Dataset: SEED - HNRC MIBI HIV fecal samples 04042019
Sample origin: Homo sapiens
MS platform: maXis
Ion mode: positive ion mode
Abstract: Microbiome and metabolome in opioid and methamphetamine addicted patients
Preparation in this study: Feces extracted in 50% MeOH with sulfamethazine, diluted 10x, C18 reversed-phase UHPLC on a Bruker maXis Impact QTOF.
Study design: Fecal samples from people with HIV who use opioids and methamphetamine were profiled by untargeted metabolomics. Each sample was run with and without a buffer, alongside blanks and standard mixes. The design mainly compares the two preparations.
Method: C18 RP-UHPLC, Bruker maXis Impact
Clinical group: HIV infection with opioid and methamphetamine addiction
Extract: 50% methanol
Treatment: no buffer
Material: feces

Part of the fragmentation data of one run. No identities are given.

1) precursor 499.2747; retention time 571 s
#m/z	intensidad
80.9467	6
184.8871	11
284.8146	5
499.2736	100

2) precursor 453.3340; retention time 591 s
#m/z	intensidad
184.8870	3
187.0349	100
188.0387	11
453.3323	12

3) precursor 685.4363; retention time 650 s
#m/z	intensidad
216.9241	1
685.4352	100

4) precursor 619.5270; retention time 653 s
#m/z	intensidad
321.2392	19
323.2543	37
324.2603	8
331.9597	4
393.9705	6
415.9769	5
455.9912	9
475.9921	10
477.9890	16
540.0076	34
541.0049	5
558.0170	10
617.5107	33
619.5286	100

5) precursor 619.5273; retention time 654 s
#m/z	intensidad
321.2391	9
323.2556	30
331.9569	3
351.9572	4
393.9695	7
415.9710	3
455.9928	6
475.9900	7
477.9871	10
540.0040	31
541.0036	3
558.0145	11
617.5118	12
619.5260	100

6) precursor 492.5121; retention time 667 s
#m/z	intensidad
90.9749	2
158.9635	3
187.0365	3
310.3510	2
492.5137	100

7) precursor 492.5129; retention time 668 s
#m/z	intensidad
158.9681	2
474.5046	2
492.5138	100
